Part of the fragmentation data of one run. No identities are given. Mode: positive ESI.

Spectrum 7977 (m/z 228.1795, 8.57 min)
#mz | INTENSITY
43.019 | 50
70.064 | 100
84.080 | 50
86.096 | 50
95.066 | 50
97.137 | 50
101.880 | 25
102.014 | 25
103.057 | 25
104.993 | 25
107.068 | 25
108.081 | 25
109.961 | 25
198.032 | 50

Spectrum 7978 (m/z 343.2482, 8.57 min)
#mz | INTENSITY
57.072 | 12
58.068 | 12
70.068 | 18
84.086 | 18
100.077 | 25
101.116 | 12
109.038 | 6
128.073 | 40
156.073 | 12
169.138 | 31
172.952 | 12
215.146 | 18
240.241 | 18
343.245 | 100

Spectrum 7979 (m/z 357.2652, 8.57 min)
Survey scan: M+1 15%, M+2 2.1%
#mz | INTENSITY
70.067 | 12
72.082 | 19
84.082 | 20
124.078 | 10
142.090 | 22
152.078 | 4
170.088 | 5
179.121 | 3
224.145 | 3
229.162 | 19
242.155 | 7
270.187 | 3
298.182 | 4
357.263 | 100

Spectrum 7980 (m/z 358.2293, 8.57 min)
#mz | INTENSITY
70.066 | 17
72.081 | 13
73.087 | 7
84.083 | 18
85.086 | 5
142.088 | 17
143.093 | 5
152.074 | 6
175.123 | 7
184.078 | 100
229.162 | 11
230.171 | 13
243.164 | 5
341.111 | 6

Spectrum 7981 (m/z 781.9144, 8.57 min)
#mz | INTENSITY
70.067 | 23
84.046 | 34
104.055 | 45
172.060 | 23
184.079 | 45
190.108 | 11
220.170 | 11
229.153 | 11
239.120 | 11
260.111 | 34
358.263 | 100
457.251 | 23
655.798 | 23
781.912 | 34

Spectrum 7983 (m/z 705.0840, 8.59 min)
#mz | INTENSITY
70.067 | 100
72.086 | 50
84.045 | 39
86.098 | 50
102.058 | 61
104.057 | 50
122.022 | 19
129.101 | 31
136.084 | 19
201.134 | 39
260.114 | 50
373.211 | 31
526.010 | 31
696.174 | 31

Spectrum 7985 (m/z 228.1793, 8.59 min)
#mz | INTENSITY
46.065 | 50
63.914 | 50
70.074 | 50
72.082 | 100
78.970 | 50
82.031 | 50
84.082 | 100
95.063 | 50
97.081 | 50
97.872 | 50
111.075 | 100
157.101 | 100
164.109 | 100
228.180 | 100

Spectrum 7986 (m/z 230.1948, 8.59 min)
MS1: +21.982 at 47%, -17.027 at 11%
#mz | INTENSITY
70.064 | 12
82.066 | 16
84.082 | 57
86.098 | 12
94.063 | 4
95.088 | 8
96.036 | 4
97.069 | 4
98.097 | 21
100.077 | 4
107.082 | 8
109.073 | 4
142.092 | 100
144.106 | 12

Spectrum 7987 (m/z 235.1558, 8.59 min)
#mz | INTENSITY
45.035 | 50
70.067 | 100
84.081 | 100
86.098 | 50
98.070 | 50
99.056 | 25
102.066 | 50
111.047 | 50
112.051 | 50
118.920 | 50
154.918 | 50
156.078 | 50
173.090 | 50
174.090 | 75

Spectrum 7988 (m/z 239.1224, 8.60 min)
#mz | INTENSITY
45.034 | 24
57.071 | 24
70.066 | 24
72.083 | 24
84.084 | 24
89.065 | 24
98.981 | 100
108.048 | 24
110.060 | 24
126.057 | 36
127.059 | 24
133.081 | 24
136.938 | 36
138.969 | 36

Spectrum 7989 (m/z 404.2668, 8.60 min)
#mz | INTENSITY
72.083 | 35
112.053 | 100
142.944 | 12
143.832 | 12
147.909 | 12
154.085 | 12
155.009 | 12
169.103 | 23
258.191 | 23
259.204 | 23
281.064 | 23
333.143 | 23
364.662 | 23
387.241 | 35

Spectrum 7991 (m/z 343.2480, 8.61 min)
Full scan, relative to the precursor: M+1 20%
#mz | INTENSITY
58.066 | 34
70.068 | 18
72.081 | 7
84.084 | 21
85.056 | 7
100.078 | 30
128.075 | 70
129.109 | 15
156.071 | 15
215.152 | 15
240.236 | 15
266.017 | 11
266.155 | 11
343.250 | 100

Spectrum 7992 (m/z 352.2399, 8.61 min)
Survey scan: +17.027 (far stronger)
#mz | INTENSITY
46.066 | 67
87.046 | 67
123.059 | 67
136.932 | 67
184.079 | 67
241.165 | 67
243.059 | 67
275.141 | 67
277.138 | 67
285.195 | 67
334.177 | 67
343.253 | 67
344.676 | 67
352.242 | 100

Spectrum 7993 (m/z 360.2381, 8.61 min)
#mz | INTENSITY
72.084 | 100
128.085 | 33
146.809 | 67
173.109 | 67
183.093 | 67
184.079 | 100
185.088 | 67
214.954 | 100
244.863 | 67
256.970 | 67
272.140 | 100
288.153 | 67
302.016 | 67
343.203 | 100

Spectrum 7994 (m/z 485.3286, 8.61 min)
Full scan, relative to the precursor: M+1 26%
#mz | INTENSITY
70.068 | 2
72.084 | 2
84.082 | 1
124.081 | 1
142.090 | 2
152.074 | 1
228.184 | 1
229.153 | 1
280.167 | 1
339.247 | 5
357.263 | 5
426.247 | 2
468.298 | 1
485.326 | 100

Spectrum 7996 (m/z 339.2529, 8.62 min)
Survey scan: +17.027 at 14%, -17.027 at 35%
#mz | INTENSITY
70.069 | 50
86.096 | 50
124.078 | 25
124.997 | 25
126.980 | 25
129.960 | 25
131.929 | 25
137.838 | 25
138.025 | 25
181.068 | 50
184.083 | 100
256.973 | 50
262.955 | 50
280.179 | 50

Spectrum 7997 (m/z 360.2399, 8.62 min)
#mz | INTENSITY
70.068 | 100
72.082 | 100
101.028 | 50
104.117 | 50
115.868 | 50
117.118 | 50
120.089 | 50
122.985 | 50
125.142 | 50
127.037 | 50
184.089 | 100
185.078 | 100
208.071 | 100
343.216 | 100

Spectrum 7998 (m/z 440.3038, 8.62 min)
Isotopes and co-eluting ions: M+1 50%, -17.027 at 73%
#mz | INTENSITY
97.033 | 21
112.089 | 21
121.935 | 10
123.848 | 10
124.893 | 10
147.983 | 10
157.085 | 10
169.859 | 10
176.821 | 21
183.203 | 10
183.933 | 10
320.000 | 21
339.941 | 21
440.306 | 100

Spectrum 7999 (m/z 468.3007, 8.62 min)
#mz | INTENSITY
62.993 | 40
136.066 | 100
153.170 | 20
155.000 | 20
155.973 | 20
157.145 | 20
157.975 | 20
160.931 | 20
161.131 | 20
256.957 | 40
348.076 | 100
390.900 | 40
433.315 | 40
455.672 | 40

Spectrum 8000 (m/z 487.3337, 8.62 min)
#mz | INTENSITY
72.087 | 12
85.029 | 24
91.038 | 12
145.101 | 18
162.878 | 12
163.113 | 40
205.124 | 18
234.243 | 12
289.153 | 12
307.155 | 12
325.172 | 12
341.256 | 12
428.255 | 12
487.334 | 100

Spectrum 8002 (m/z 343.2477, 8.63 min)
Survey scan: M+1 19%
#mz | INTENSITY
58.065 | 41
60.085 | 5
70.067 | 23
84.083 | 34
100.078 | 49
128.072 | 71
129.106 | 12
155.122 | 4
156.071 | 20
172.946 | 5
215.142 | 16
240.236 | 7
266.162 | 4
343.248 | 100

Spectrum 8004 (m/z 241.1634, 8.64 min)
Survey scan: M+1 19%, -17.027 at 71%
#mz | INTENSITY
54.987 | 2
71.953 | 2
93.072 | 2
98.979 | 100
196.966 | 2
223.981 | 2
241.161 | 5

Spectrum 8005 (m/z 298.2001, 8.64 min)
#mz | INTENSITY
98.975 | 2
121.081 | 2
122.087 | 6
136.064 | 8
136.934 | 4
148.092 | 4
165.094 | 10
166.099 | 24
178.103 | 30
193.115 | 100
194.099 | 9
195.128 | 5
222.099 | 3
239.122 | 99

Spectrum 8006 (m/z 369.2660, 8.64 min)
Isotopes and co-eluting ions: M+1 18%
#mz | INTENSITY
58.066 | 5
70.069 | 1
84.083 | 15
116.108 | 2
126.093 | 1
128.110 | 2
144.105 | 2
168.105 | 1
227.150 | 1
241.161 | 15
258.188 | 2
296.212 | 2
324.200 | 2
369.265 | 100

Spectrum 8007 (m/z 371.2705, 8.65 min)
#mz | INTENSITY
46.064 | 4
55.053 | 4
71.090 | 7
84.084 | 24
85.085 | 11
101.062 | 9
111.051 | 7
112.091 | 7
129.057 | 21
241.169 | 13
242.164 | 9
243.171 | 17
369.268 | 100
371.269 | 84

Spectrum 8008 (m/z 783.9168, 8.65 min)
#mz | INTENSITY
50.025 | 100
86.096 | 100
101.062 | 100
104.107 | 100
136.082 | 100
254.763 | 100
319.229 | 50
326.321 | 50
327.948 | 50
332.986 | 50
337.864 | 50
595.182 | 100
602.031 | 100
686.551 | 100

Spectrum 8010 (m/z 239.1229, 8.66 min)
#mz | INTENSITY
45.037 | 12
84.084 | 12
94.056 | 12
98.976 | 100
105.003 | 12
121.078 | 12
122.085 | 18
126.054 | 12
127.067 | 12
136.936 | 18
140.007 | 12
165.097 | 18
178.105 | 18
193.119 | 18

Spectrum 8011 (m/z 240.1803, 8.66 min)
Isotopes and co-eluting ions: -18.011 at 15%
#mz | INTENSITY
45.033 | 60
59.042 | 40
73.030 | 60
89.062 | 40
93.072 | 40
96.961 | 40
98.979 | 40
112.080 | 40
124.044 | 40
126.060 | 40
138.963 | 60
162.964 | 40
163.174 | 40
240.177 | 100

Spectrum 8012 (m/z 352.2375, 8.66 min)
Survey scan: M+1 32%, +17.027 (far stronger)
#mz | INTENSITY
46.063 | 50
86.101 | 50
142.834 | 26
143.881 | 26
184.076 | 50
186.024 | 50
241.165 | 50
243.052 | 50
274.990 | 50
279.111 | 50
326.121 | 50
334.069 | 50
334.179 | 100
334.855 | 50

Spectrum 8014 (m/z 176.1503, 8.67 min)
#mz | INTENSITY
60.057 | 20
61.058 | 5
70.067 | 74
71.070 | 100
72.083 | 4
73.085 | 3
84.084 | 7
85.085 | 9
117.079 | 5
131.105 | 4

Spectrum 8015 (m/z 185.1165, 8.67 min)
#mz | INTENSITY
45.033 | 7
58.067 | 94
60.083 | 9
61.086 | 8
67.056 | 16
70.066 | 39
72.078 | 28
84.082 | 100
87.102 | 93
98.081 | 24
98.986 | 56
105.111 | 8
125.002 | 47
126.005 | 31

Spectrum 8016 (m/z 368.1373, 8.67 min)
#mz | INTENSITY
58.067 | 75
84.082 | 100
87.103 | 75
90.904 | 50
98.081 | 50
98.986 | 50
101.059 | 50
105.111 | 50
125.010 | 50
126.011 | 75
135.906 | 50
136.080 | 50
153.010 | 50
166.067 | 50

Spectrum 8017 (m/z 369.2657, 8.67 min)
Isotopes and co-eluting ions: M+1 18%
#mz | INTENSITY
58.067 | 3
84.083 | 18
116.111 | 2
126.093 | 1
128.107 | 2
144.105 | 2
150.095 | 1
168.105 | 1
226.157 | 1
241.163 | 14
258.199 | 1
296.212 | 1
324.202 | 2
369.265 | 100

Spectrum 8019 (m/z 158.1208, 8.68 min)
#mz | INTENSITY
41.039 | 10
56.052 | 13
68.049 | 13
70.068 | 100
72.082 | 39
82.054 | 24
83.062 | 66
84.083 | 43
85.071 | 19
93.045 | 36
95.056 | 17
98.978 | 17
110.072 | 75
112.079 | 40

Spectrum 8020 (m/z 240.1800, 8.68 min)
#mz | INTENSITY
45.034 | 79
57.071 | 40
58.066 | 60
73.030 | 79
89.062 | 60
98.985 | 40
99.981 | 60
106.038 | 40
112.079 | 40
124.086 | 40
138.966 | 79
149.031 | 40
180.983 | 60
240.180 | 100

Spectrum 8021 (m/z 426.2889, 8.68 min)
#mz | INTENSITY
50.063 | 2
82.050 | 2
84.083 | 2
97.033 | 6
119.038 | 2
122.076 | 5
123.078 | 6
136.066 | 100
136.939 | 2
224.152 | 2
252.022 | 2
258.109 | 2
276.159 | 2
426.288 | 13

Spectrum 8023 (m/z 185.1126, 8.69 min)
#mz | INTENSITY
58.066 | 90
60.081 | 9
61.087 | 16
67.057 | 24
70.067 | 51
72.078 | 21
84.082 | 100
87.102 | 95
98.082 | 38
98.986 | 71
105.116 | 14
125.003 | 60
126.008 | 49
128.110 | 11

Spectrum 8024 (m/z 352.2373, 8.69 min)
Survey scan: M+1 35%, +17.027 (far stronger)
#mz | INTENSITY
66.969 | 66
74.099 | 66
84.087 | 66
87.101 | 100
90.050 | 66
128.113 | 66
135.992 | 66
150.107 | 66
171.841 | 66
186.030 | 66
216.908 | 66
223.015 | 66
241.172 | 66
243.052 | 66

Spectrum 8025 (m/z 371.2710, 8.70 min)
#mz | INTENSITY
43.055 | 3
57.070 | 6
70.067 | 6
71.087 | 8
83.051 | 6
84.082 | 11
85.085 | 8
101.066 | 6
111.046 | 17
128.110 | 5
129.060 | 45
242.164 | 8
243.164 | 6
371.269 | 100

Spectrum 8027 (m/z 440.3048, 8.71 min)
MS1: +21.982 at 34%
#mz | INTENSITY
84.086 | 12
100.077 | 12
101.095 | 8
104.111 | 8
125.994 | 8
128.075 | 8
131.094 | 8
156.085 | 12
204.145 | 12
342.857 | 12
343.253 | 12
381.230 | 12
423.342 | 12
440.303 | 100

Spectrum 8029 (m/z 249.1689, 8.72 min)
#mz | INTENSITY
84.081 | 100
103.037 | 34
106.968 | 66
111.881 | 34
112.969 | 34
116.021 | 34
116.975 | 34
134.065 | 100
147.182 | 66
161.099 | 66
186.077 | 66
190.139 | 66
203.130 | 66
218.168 | 66

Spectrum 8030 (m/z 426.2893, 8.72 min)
#mz | INTENSITY
84.083 | 8
97.031 | 17
122.076 | 6
123.077 | 6
136.066 | 100
141.175 | 4
150.112 | 4
183.112 | 4
194.007 | 4
198.056 | 4
223.748 | 4
250.110 | 4
281.104 | 4
426.288 | 59

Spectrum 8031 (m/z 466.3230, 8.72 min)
#mz | INTENSITY
70.068 | 10
91.049 | 6
179.108 | 6
223.143 | 10
267.165 | 6
277.325 | 6
345.013 | 6
368.035 | 6
369.271 | 6
381.875 | 6
388.908 | 6
389.232 | 10
390.225 | 6
466.327 | 100

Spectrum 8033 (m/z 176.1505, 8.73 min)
#mz | INTENSITY
60.057 | 19
61.055 | 4
70.067 | 84
71.070 | 100
72.082 | 3
73.087 | 4
84.083 | 8
85.086 | 11
116.071 | 3
117.079 | 6
131.103 | 7

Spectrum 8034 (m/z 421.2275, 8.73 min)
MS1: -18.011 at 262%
#mz | INTENSITY
70.068 | 80
71.069 | 60
85.082 | 40
104.993 | 40
112.056 | 40
124.019 | 40
130.079 | 40
138.172 | 40
146.157 | 40
231.142 | 40
267.141 | 40
282.855 | 60
376.279 | 80
377.242 | 100

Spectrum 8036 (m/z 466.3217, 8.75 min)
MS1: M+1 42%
#mz | INTENSITY
84.087 | 55
86.061 | 35
101.133 | 35
119.093 | 35
125.080 | 35
135.085 | 55
200.930 | 55
223.143 | 100
240.179 | 70
292.679 | 55
345.031 | 55
351.256 | 90
368.021 | 70
369.260 | 90

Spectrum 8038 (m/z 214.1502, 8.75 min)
#mz | INTENSITY
42.034 | 16
56.050 | 24
58.066 | 32
59.071 | 16
67.056 | 24
68.058 | 16
70.065 | 40
72.080 | 16
83.064 | 24
84.082 | 100
85.090 | 24
108.057 | 24
110.078 | 32
196.160 | 24

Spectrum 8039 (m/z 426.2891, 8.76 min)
#mz | INTENSITY
70.065 | 3
84.084 | 7
97.028 | 13
101.058 | 3
122.073 | 9
122.918 | 3
123.077 | 9
136.067 | 100
184.852 | 3
226.119 | 3
250.105 | 4
260.327 | 3
304.993 | 4
426.290 | 88

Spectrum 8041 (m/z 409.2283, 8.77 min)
#mz | INTENSITY
46.064 | 15
72.082 | 37
84.083 | 79
112.113 | 49
129.141 | 54
130.077 | 20
146.173 | 77
184.055 | 20
202.063 | 26
215.094 | 20
218.108 | 26
289.177 | 100
347.224 | 20
409.229 | 35

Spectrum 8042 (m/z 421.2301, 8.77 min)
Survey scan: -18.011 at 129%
#mz | INTENSITY
72.083 | 25
84.082 | 25
98.097 | 25
112.053 | 25
120.873 | 25
129.149 | 25
130.074 | 38
149.027 | 25
225.887 | 25
231.138 | 49
271.130 | 25
282.847 | 25
376.276 | 49
377.239 | 100

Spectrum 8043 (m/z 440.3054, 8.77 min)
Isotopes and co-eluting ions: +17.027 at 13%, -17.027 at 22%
#mz | INTENSITY
120.925 | 17
136.082 | 17
158.038 | 17
179.095 | 17
180.913 | 17
193.975 | 17
235.757 | 17
266.164 | 17
298.839 | 17
322.847 | 17
325.233 | 17
343.255 | 17
381.227 | 33
440.305 | 100

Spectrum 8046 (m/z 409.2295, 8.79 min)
#mz | INTENSITY
72.083 | 75
84.083 | 46
112.113 | 30
129.146 | 41
146.169 | 100
184.047 | 30
202.061 | 29
215.090 | 16
218.106 | 25
272.147 | 16
289.184 | 100
301.232 | 18
347.222 | 19
409.226 | 16

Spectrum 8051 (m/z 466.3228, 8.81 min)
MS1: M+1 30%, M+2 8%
#mz | INTENSITY
84.082 | 5
107.148 | 1
172.887 | 2
179.115 | 2
223.136 | 3
240.181 | 2
345.017 | 3
349.088 | 2
351.261 | 6
368.034 | 2
369.262 | 7
374.988 | 2
431.097 | 2
466.320 | 100

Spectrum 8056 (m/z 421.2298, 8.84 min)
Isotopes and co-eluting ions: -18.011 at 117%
#mz | INTENSITY
72.082 | 15
97.024 | 10
130.069 | 62
156.086 | 15
187.137 | 15
231.151 | 15
289.126 | 49
304.870 | 15
306.167 | 15
360.204 | 25
376.274 | 42
377.231 | 100
392.157 | 15
412.767 | 15

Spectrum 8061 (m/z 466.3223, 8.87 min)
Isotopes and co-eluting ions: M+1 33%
#mz | INTENSITY
52.005 | 1
70.069 | 1
84.080 | 2
156.078 | 1
158.965 | 1
167.970 | 1
200.944 | 1
223.139 | 5
240.177 | 2
267.164 | 1
345.025 | 2
351.248 | 5
369.262 | 5
466.320 | 100

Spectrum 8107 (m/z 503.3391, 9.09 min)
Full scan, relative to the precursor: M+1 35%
#mz | INTENSITY
80.116 | 3
82.911 | 3
97.029 | 3
100.078 | 6
105.879 | 3
129.108 | 3
129.882 | 3
140.018 | 5
169.107 | 5
228.170 | 5
354.083 | 6
375.239 | 12
485.233 | 5
503.339 | 100

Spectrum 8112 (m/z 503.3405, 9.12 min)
#mz | INTENSITY
100.077 | 6
111.980 | 2
118.046 | 2
123.056 | 2
124.983 | 2
169.101 | 8
228.178 | 4
343.214 | 3
353.667 | 3
354.080 | 5
375.241 | 9
396.939 | 3
444.257 | 3
503.339 | 100

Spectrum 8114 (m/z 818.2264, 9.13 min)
#mz | INTENSITY
70.067 | 78
120.846 | 61
153.071 | 39
171.060 | 39
178.100 | 39
182.990 | 39
186.091 | 39
191.021 | 39
197.175 | 39
281.056 | 61
355.085 | 61
429.110 | 100
503.140 | 61
785.153 | 61

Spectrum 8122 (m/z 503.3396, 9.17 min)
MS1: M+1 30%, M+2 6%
#mz | INTENSITY
58.065 | 2
100.078 | 8
117.105 | 1
129.103 | 1
161.132 | 1
169.109 | 4
228.180 | 3
290.189 | 1
298.152 | 1
354.085 | 2
375.236 | 9
444.257 | 1
501.795 | 1
503.342 | 100

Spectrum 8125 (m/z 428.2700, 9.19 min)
#mz | INTENSITY
97.030 | 2
129.104 | 4
136.065 | 100
348.081 | 10
356.891 | 2

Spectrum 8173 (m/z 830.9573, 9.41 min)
#mz | INTENSITY
108.125 | 50
110.047 | 50
130.042 | 50
134.029 | 50
136.016 | 50
177.012 | 50
198.175 | 50
198.935 | 50
235.119 | 50
244.261 | 50
264.120 | 50
271.952 | 50
733.058 | 79
830.955 | 100

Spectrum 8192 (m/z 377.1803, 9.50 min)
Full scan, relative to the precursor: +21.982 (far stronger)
#mz | INTENSITY
115.062 | 50
129.060 | 50
130.072 | 25
131.054 | 25
147.882 | 50
161.195 | 50
177.841 | 50
193.109 | 75
256.892 | 50
257.074 | 100
282.690 | 50
306.124 | 50
321.221 | 50
359.168 | 50

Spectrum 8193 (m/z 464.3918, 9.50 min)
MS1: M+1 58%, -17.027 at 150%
#mz | INTENSITY
40.996 | 50
46.066 | 100
71.088 | 50
85.107 | 50
149.026 | 75
156.087 | 75
169.136 | 50
248.869 | 50
252.067 | 50
258.787 | 50
292.107 | 50
341.036 | 75
342.035 | 75
343.032 | 100

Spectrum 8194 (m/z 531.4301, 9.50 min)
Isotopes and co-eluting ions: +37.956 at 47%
#mz | INTENSITY
71.087 | 67
97.103 | 67
105.005 | 100
121.165 | 33
122.874 | 33
128.124 | 33
134.029 | 33
142.080 | 33
153.940 | 33
154.165 | 33
159.890 | 33
251.247 | 67
299.148 | 67
345.232 | 67

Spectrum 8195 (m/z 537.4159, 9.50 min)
#mz | INTENSITY
136.069 | 15
147.073 | 15
148.073 | 15
199.958 | 15
281.061 | 78
282.066 | 46
319.001 | 15
341.038 | 29
342.041 | 15
383.412 | 15
416.055 | 51
429.189 | 15
504.121 | 22
537.417 | 100

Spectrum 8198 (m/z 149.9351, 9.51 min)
#mz | INTENSITY
42.037 | 13
44.050 | 40
45.037 | 13
56.048 | 13
61.011 | 27
65.042 | 13
66.046 | 40
69.018 | 13
70.070 | 27
77.037 | 13
78.046 | 13
107.077 | 27
108.907 | 100
133.051 | 27

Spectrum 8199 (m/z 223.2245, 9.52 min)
#mz | INTENSITY
43.031 | 8
44.051 | 8
88.023 | 100
93.034 | 16
98.978 | 24
108.084 | 16
123.066 | 16
134.031 | 53
149.028 | 39
167.092 | 16
181.004 | 16
207.190 | 16
208.201 | 24
223.225 | 54

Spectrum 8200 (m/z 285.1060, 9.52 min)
#mz | INTENSITY
42.052 | 25
64.936 | 25
80.961 | 25
84.053 | 25
97.949 | 25
112.076 | 50
133.102 | 25
134.068 | 50
136.834 | 25
138.093 | 25
223.975 | 75
241.087 | 50
253.081 | 50
268.100 | 100

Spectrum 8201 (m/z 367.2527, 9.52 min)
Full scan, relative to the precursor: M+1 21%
#mz | INTENSITY
98.065 | 6
132.873 | 3
134.063 | 3
137.919 | 3
147.104 | 6
151.128 | 6
176.145 | 82
190.086 | 16
231.130 | 6
244.164 | 100
272.147 | 6
308.215 | 9
336.212 | 6
349.244 | 9

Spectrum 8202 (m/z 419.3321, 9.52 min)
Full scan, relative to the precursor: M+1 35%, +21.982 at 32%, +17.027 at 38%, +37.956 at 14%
#mz | INTENSITY
41.040 | 13
43.044 | 7
57.073 | 33
71.088 | 43
85.104 | 100
128.026 | 7
129.066 | 7
136.908 | 7
147.868 | 13
149.026 | 89
169.140 | 13
176.151 | 20
190.098 | 13
368.755 | 13

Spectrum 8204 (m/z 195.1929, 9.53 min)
#mz | INTENSITY
45.034 | 25
46.931 | 25
48.923 | 25
52.981 | 25
77.022 | 25
90.107 | 25
96.074 | 25
110.080 | 25
118.855 | 25
119.121 | 25
123.094 | 25
139.130 | 25
163.045 | 25
195.193 | 100

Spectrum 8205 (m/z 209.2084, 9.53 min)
#mz | INTENSITY
57.070 | 25
70.063 | 25
82.055 | 25
84.078 | 25
121.073 | 25
123.039 | 25
124.076 | 25
137.099 | 25
138.121 | 25
149.120 | 25
153.144 | 50
192.109 | 50
193.150 | 50
194.157 | 100

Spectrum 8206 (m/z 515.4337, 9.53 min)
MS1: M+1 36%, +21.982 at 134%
#mz | INTENSITY
68.949 | 50
99.133 | 50
111.879 | 50
143.018 | 100
171.189 | 50
194.150 | 50
195.177 | 50
209.006 | 50
209.177 | 50
222.136 | 50
255.142 | 50
320.312 | 50
353.974 | 50
384.149 | 100

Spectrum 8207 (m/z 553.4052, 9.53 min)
#mz | INTENSITY
51.082 | 33
110.055 | 33
154.173 | 33
156.083 | 67
252.315 | 33
293.938 | 33
313.186 | 100
313.836 | 67
322.204 | 33
353.147 | 33
385.856 | 33
458.719 | 33
458.842 | 33
461.873 | 33

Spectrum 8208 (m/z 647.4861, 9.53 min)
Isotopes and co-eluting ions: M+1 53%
#mz | INTENSITY
104.995 | 100
117.156 | 100
117.999 | 100
126.031 | 100
233.026 | 100
239.070 | 100
244.059 | 100
288.183 | 100
295.177 | 100
313.203 | 100
324.665 | 100
356.663 | 100
379.952 | 100
451.320 | 100

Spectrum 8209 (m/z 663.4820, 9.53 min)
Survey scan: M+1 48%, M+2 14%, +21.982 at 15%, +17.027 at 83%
#mz | INTENSITY
73.006 | 6
124.884 | 6
136.065 | 6
186.116 | 6
190.839 | 6
226.772 | 6
281.224 | 6
428.056 | 18
495.290 | 42
524.071 | 18
542.095 | 12
551.348 | 74
607.415 | 100
647.507 | 31

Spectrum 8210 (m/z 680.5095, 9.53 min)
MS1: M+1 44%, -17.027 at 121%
#mz | INTENSITY
62.051 | 2
65.938 | 2
69.019 | 2
105.002 | 2
249.974 | 2
250.743 | 2
361.999 | 2
386.793 | 2
398.250 | 4
495.284 | 7
551.355 | 16
607.408 | 40
663.478 | 100
669.428 | 4

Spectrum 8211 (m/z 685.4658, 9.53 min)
#mz | INTENSITY
99.960 | 13
185.013 | 13
187.179 | 13
196.010 | 13
221.090 | 13
235.164 | 13
243.291 | 13
243.914 | 13
296.926 | 13
342.014 | 13
355.088 | 13
429.104 | 26
607.415 | 64
663.482 | 100

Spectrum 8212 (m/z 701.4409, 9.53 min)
#mz | INTENSITY
119.875 | 15
120.149 | 15
123.842 | 15
124.955 | 15
138.028 | 15
148.828 | 15
193.127 | 15
241.945 | 15
249.998 | 15
258.107 | 15
313.109 | 30
563.926 | 30
685.472 | 46
701.433 | 100

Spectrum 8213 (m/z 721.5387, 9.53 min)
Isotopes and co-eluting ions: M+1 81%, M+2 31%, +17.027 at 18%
#mz | INTENSITY
59.063 | 100
155.986 | 50
160.956 | 50
165.171 | 50
165.878 | 50
167.053 | 50
168.838 | 50
171.830 | 50
200.192 | 50
213.180 | 50
213.989 | 50
422.882 | 100
447.073 | 100
522.001 | 100

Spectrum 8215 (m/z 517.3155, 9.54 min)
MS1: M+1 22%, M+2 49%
#mz | INTENSITY
71.036 | 100
119.013 | 100
193.930 | 100
214.954 | 100
218.039 | 100
231.217 | 100
334.285 | 86
336.766 | 86
340.890 | 86
344.924 | 86
348.136 | 86
348.653 | 86
503.824 | 100
515.761 | 100

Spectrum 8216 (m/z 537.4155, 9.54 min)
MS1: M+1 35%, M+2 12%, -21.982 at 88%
#mz | INTENSITY
76.992 | 5
147.063 | 5
148.072 | 5
180.894 | 5
183.925 | 5
213.911 | 5
281.061 | 20
282.063 | 26
299.318 | 10
327.968 | 10
342.030 | 15
416.060 | 10
504.133 | 10
537.423 | 100

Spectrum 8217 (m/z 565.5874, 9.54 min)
#mz | INTENSITY
134.097 | 25
145.089 | 25
147.190 | 25
152.041 | 25
152.932 | 25
161.097 | 25
203.930 | 25
214.042 | 25
220.107 | 25
221.149 | 25
236.978 | 25
282.285 | 50
309.340 | 50
537.416 | 100

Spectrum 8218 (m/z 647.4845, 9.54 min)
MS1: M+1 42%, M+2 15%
#mz | INTENSITY
93.053 | 2
132.079 | 2
135.102 | 2
146.123 | 2
184.786 | 2
188.779 | 2
189.130 | 2
192.826 | 2
203.100 | 2
215.239 | 5
319.148 | 5
324.108 | 5
441.309 | 5
647.489 | 100

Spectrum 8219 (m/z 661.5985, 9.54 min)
#mz | INTENSITY
46.064 | 25
117.988 | 25
118.097 | 25
133.899 | 25
140.961 | 50
174.084 | 25
237.194 | 25
238.006 | 25
257.238 | 25
297.849 | 25
332.804 | 25
355.273 | 25
383.866 | 25
647.503 | 100

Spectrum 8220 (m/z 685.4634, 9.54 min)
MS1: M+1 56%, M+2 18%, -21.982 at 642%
#mz | INTENSITY
113.892 | 7
138.083 | 7
180.962 | 7
188.900 | 14
209.755 | 7
210.939 | 7
221.094 | 14
356.082 | 14
429.101 | 21
430.120 | 21
517.189 | 14
573.737 | 14
661.601 | 14
685.461 | 100

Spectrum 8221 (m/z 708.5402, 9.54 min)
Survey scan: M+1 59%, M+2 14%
#mz | INTENSITY
46.065 | 3
381.688 | 3
495.299 | 3
551.348 | 22
607.412 | 25
663.482 | 100
685.475 | 3
708.530 | 12

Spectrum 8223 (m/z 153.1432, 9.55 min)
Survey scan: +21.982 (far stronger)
#mz | INTENSITY
42.035 | 100
43.019 | 50
47.988 | 100
65.042 | 50
69.046 | 50
80.053 | 100
81.036 | 50
82.058 | 50
84.046 | 50
91.055 | 100
91.940 | 100
95.066 | 100
96.048 | 50
97.077 | 50

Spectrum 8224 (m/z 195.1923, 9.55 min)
#mz | INTENSITY
45.034 | 34
57.068 | 11
57.970 | 11
61.056 | 11
66.026 | 11
77.020 | 11
81.014 | 11
82.070 | 11
109.091 | 22
123.097 | 34
138.116 | 22
139.130 | 22
180.171 | 34
195.193 | 100

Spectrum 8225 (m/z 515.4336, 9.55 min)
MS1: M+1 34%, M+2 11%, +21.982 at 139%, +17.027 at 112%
#mz | INTENSITY
40.928 | 4
55.023 | 4
89.006 | 12
110.060 | 4
114.844 | 4
115.024 | 8
127.002 | 4
138.118 | 4
143.018 | 100
145.945 | 4
161.029 | 20
178.207 | 4
203.220 | 8
250.114 | 8

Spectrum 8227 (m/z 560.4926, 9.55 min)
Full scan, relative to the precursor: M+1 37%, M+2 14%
#mz | INTENSITY
46.068 | 100
72.022 | 9
143.014 | 5
143.945 | 5
149.902 | 5
156.110 | 5
164.935 | 5
166.876 | 5
167.084 | 5
169.195 | 9
170.829 | 5
329.220 | 14
482.881 | 9
494.916 | 9

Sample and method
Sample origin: Homo sapiens
Acquired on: ABI Sciex 6600 TripleTOF
Study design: Untargeted metabolomics of MCF-7 breast cancer cells comparing control cells with YEATS4 knockdown cells. The study tests how this histone crotonylation reader affects fatty acid metabolism. Pooled QC samples were also run.
Material: breast cancer cells
Genotype: YEATS7 knockdown
Strain: MCF-7
Run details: sample source: MCF-7 cell
Dataset: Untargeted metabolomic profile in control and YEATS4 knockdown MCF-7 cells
